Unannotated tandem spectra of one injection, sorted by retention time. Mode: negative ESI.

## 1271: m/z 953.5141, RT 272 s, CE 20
540.164|140
541.166|144
554.179|142
555.186|397
556.191|352
557.191|210
627.204|114
906.507|114
951.509|493
953.515|1000

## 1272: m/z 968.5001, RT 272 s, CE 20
542.190|60
555.186|102
556.186|55
557.183|37
558.189|39
644.193|39
907.534|25
935.648|87
966.525|158
968.504|1000

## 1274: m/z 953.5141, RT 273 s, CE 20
540.165|160
541.168|153
554.181|129
555.187|460
556.190|354
557.190|206
627.209|120
906.510|107
951.510|509
953.514|1000

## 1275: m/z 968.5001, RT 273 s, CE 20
188.112|29
554.193|27
556.175|70
556.209|60
628.199|44
727.447|36
906.508|50
907.497|53
966.532|113
968.503|1000

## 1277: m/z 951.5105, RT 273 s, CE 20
540.163|174
541.164|76
554.182|114
555.188|387
556.189|175
626.200|81
627.209|74
905.496|93
906.508|75
951.510|1000

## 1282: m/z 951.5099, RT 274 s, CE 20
540.166|152
541.165|95
554.176|117
555.189|380
556.189|174
626.203|91
627.212|88
905.506|100
906.504|78
951.508|1000

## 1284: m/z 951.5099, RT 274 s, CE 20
540.165|110
554.181|112
555.183|358
556.193|194
557.184|65
626.200|60
627.215|66
905.505|80
906.507|74
951.513|1000

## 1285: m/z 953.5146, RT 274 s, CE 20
540.161|238
541.169|129
554.189|109
555.189|440
556.191|416
557.192|335
905.525|98
906.519|101
951.507|546
953.513|1000

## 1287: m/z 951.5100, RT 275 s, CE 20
540.169|292
554.182|158
555.189|375
556.186|208
557.199|71
626.191|125
627.208|80
905.511|118
906.524|77
951.506|1000

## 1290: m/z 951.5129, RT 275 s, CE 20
498.273|82
540.160|190
554.171|81
555.191|393
556.188|284
626.203|119
627.200|80
628.205|72
905.497|105
951.517|1000

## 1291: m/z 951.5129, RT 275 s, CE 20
540.167|156
554.180|132
555.193|241
556.203|190
557.192|71
626.206|70
627.210|57
905.505|83
906.512|103
951.508|1000

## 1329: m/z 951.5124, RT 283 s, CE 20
540.164|216
541.167|120
554.174|187
555.183|410
556.189|255
557.189|59
627.210|137
628.211|74
905.508|127
951.512|1000

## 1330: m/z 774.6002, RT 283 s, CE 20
110.985|575
111.987|8
239.814|10
255.230|8
256.229|13
312.822|20
383.357|9
390.267|10
438.389|8
774.601|1000

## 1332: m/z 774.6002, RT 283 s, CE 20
110.984|438
111.079|7
112.980|8
311.297|7
337.345|7
352.103|8
521.326|5
567.195|6
774.600|1000

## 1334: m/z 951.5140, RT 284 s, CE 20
540.170|174
541.168|105
554.177|129
555.190|455
556.190|228
626.198|69
627.203|86
905.503|99
906.505|72
951.508|1000

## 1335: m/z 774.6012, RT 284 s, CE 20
109.100|6
110.986|506
255.234|8
282.256|6
311.306|6
336.915|45
774.599|1000

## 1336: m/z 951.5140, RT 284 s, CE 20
540.167|170
541.165|86
554.183|106
555.187|399
556.191|183
557.187|75
626.203|88
627.208|82
905.506|62
951.511|1000

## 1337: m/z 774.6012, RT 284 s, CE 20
110.966|11
110.987|437
111.034|16
255.231|6
311.285|6
383.352|5
384.366|10
390.236|10
757.820|10
774.599|1000

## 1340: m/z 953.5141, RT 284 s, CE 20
540.166|274
541.169|153
554.178|117
555.187|474
556.191|406
557.182|235
627.202|118
906.507|140
951.511|561
953.512|1000

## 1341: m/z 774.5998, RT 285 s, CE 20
110.986|429
111.028|5
166.026|6
255.228|18
285.259|5
390.242|8
764.827|10
765.814|8
774.599|1000

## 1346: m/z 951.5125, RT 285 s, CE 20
540.166|219
554.184|131
555.188|401
556.193|180
557.190|72
626.197|79
627.197|78
905.506|68
906.509|79
951.510|1000

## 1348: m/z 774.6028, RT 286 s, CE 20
110.986|344
255.233|10
774.605|1000

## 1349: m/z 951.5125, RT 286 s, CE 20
540.166|174
541.165|82
554.179|129
555.187|401
556.190|155
626.205|57
627.205|62
905.508|90
906.505|50
951.512|1000

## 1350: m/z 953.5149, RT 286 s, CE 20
540.164|209
541.171|172
554.180|109
555.186|445
556.189|368
557.194|214
627.205|129
906.511|104
951.514|564
953.516|1000

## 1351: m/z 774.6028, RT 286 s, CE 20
110.986|491
111.989|6
337.355|5
383.353|5
390.229|6
467.912|6
774.601|1000

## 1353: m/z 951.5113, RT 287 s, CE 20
540.165|182
554.180|113
555.188|428
556.191|197
626.202|76
627.207|76
628.213|66
905.507|98
906.510|68
951.511|1000

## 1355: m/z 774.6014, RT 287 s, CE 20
110.986|522
774.600|1000

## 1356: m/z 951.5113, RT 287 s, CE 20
540.169|167
541.165|85
554.183|129
555.188|356
556.190|194
626.203|57
627.206|45
905.512|79
906.503|67
951.510|1000

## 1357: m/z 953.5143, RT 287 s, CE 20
540.160|233
541.165|105
554.175|135
555.187|323
556.191|339
557.182|197
627.205|91
628.204|94
951.512|406
953.511|1000

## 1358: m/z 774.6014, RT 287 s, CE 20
110.986|343
249.098|12
256.979|5
281.244|9
311.281|6
378.431|7
479.346|8
666.946|5
774.601|1000

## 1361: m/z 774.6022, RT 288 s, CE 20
110.985|507
111.991|23
112.990|11
295.255|6
311.284|20
409.234|11
564.948|5
678.387|6
774.604|1000

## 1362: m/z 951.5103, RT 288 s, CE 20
540.170|188
554.183|118
555.190|374
556.191|148
557.193|76
626.203|80
627.211|80
906.505|157
907.515|66
951.518|1000

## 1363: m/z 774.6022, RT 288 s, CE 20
110.964|7
110.985|360
269.254|9
277.221|7
383.346|6
384.353|6
539.315|15
761.440|6
774.602|1000

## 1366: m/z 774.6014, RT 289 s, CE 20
110.985|457
111.988|23
193.882|13
248.749|8
383.371|11
384.358|10
408.384|9
463.196|42
504.697|8
774.597|1000

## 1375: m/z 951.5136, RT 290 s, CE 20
495.174|81
540.168|146
554.190|143
555.105|86
555.184|402
556.175|299
557.183|86
626.199|90
627.199|82
951.503|1000

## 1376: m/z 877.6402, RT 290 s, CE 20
113.027|152
119.029|97
670.425|83
814.656|114
841.676|114
850.527|121
877.646|1000

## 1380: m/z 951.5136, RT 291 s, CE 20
540.155|101
554.167|61
554.199|71
555.189|221
556.176|203
557.211|72
905.496|87
906.509|73
906.660|71
951.520|1000

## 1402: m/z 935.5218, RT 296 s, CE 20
484.220|56
526.191|121
528.195|74
541.208|461
542.213|144
612.193|57
613.236|82
889.508|71
890.523|54
935.519|1000

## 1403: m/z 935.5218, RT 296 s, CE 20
526.177|132
540.204|45
541.209|240
542.219|170
543.208|78
612.231|99
613.245|76
889.509|50
890.517|49
935.520|1000

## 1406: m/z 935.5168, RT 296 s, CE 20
526.193|70
527.188|78
541.211|217
542.215|87
543.206|76
612.211|53
613.224|46
889.520|108
890.496|96
935.520|1000

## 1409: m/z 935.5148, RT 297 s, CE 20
526.182|65
527.185|61
541.208|364
542.213|123
543.219|72
612.221|65
613.224|63
889.512|86
890.528|41
935.518|1000

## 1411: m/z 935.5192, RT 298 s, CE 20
526.190|67
528.183|43
540.204|47
541.213|198
542.210|117
543.222|68
613.213|87
889.525|59
890.507|59
935.516|1000

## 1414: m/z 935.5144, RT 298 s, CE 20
526.187|95
527.197|56
540.206|38
541.212|237
542.214|123
612.222|84
613.217|38
889.491|47
889.549|35
935.519|1000

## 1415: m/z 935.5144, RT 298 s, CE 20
526.193|113
527.185|64
537.218|43
541.206|252
542.214|131
612.226|62
613.227|34
889.526|53
890.514|72
935.514|1000

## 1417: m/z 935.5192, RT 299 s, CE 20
526.180|100
527.194|44
540.191|59
541.203|430
542.207|136
543.194|62
612.223|62
613.234|70
889.510|133
935.516|1000

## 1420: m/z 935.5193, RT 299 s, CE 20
526.180|86
540.190|70
541.211|321
542.220|96
543.228|142
597.212|127
613.237|45
889.522|60
889.746|86
935.510|1000

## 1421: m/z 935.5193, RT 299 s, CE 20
526.195|63
527.184|50
540.195|128
541.201|191
542.212|125
543.217|48
613.807|57
615.699|50
889.539|77
935.517|1000

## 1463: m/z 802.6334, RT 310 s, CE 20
110.985|391
124.882|13
255.244|20
279.220|15
280.232|10
328.199|11
339.314|14
481.294|32
742.539|11
802.639|1000

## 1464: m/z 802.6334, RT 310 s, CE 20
110.987|371
111.993|11
288.326|10
366.206|9
457.306|7
559.459|7
744.610|7
752.475|15
771.988|11
802.631|1000

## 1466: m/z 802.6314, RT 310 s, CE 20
110.987|303
149.930|9
277.215|21
280.740|10
281.247|8
411.372|12
486.314|20
714.962|9
744.524|8
802.631|1000

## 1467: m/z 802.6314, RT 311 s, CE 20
110.987|303
179.118|7
251.250|13
277.226|10
278.217|21
279.230|13
281.251|11
586.050|9
742.520|11
802.632|1000

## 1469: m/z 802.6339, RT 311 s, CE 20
110.984|572
255.232|10
256.231|10
280.234|10
281.241|11
390.223|8
391.266|9
572.626|49
778.128|13
802.633|1000

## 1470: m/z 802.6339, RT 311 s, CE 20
110.986|369
111.019|7
111.988|7
159.862|8
281.240|23
343.861|7
442.200|10
656.564|9
737.993|16
802.634|1000

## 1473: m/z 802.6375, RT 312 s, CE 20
110.984|402
111.013|40
111.125|18
170.175|11
255.232|10
463.934|11
629.640|26
710.648|17
739.869|10
802.632|1000

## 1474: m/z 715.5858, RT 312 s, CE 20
127.931|410
183.013|1000
255.231|328

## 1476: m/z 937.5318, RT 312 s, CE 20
526.184|131
527.186|61
540.200|54
541.209|256
542.208|126
612.222|49
613.228|52
891.527|69
892.523|71
937.533|1000

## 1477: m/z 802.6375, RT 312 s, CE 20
110.985|396
111.013|8
281.254|8
411.395|36
467.403|9
585.188|8
783.512|8
788.868|9
802.632|1000

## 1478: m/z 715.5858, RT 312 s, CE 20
117.415|1000
543.267|204

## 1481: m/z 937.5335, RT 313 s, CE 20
526.186|129
527.193|58
540.204|62
541.211|302
542.215|139
612.223|49
613.231|54
891.528|86
892.535|56
937.533|1000

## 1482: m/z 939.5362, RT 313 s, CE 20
526.185|134
527.189|133
540.202|71
541.209|307
542.213|322
543.210|172
613.233|75
892.532|108
937.532|491
939.537|1000

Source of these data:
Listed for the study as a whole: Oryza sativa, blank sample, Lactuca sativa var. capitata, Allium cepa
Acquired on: Waters Xevo G2 Q-Tof
Sample: cultivar: Shimasanngo; tissue: leaf, stem; organism: Momordica charantia var. pavel; growth med: soil (promix and vermiculite)
Title: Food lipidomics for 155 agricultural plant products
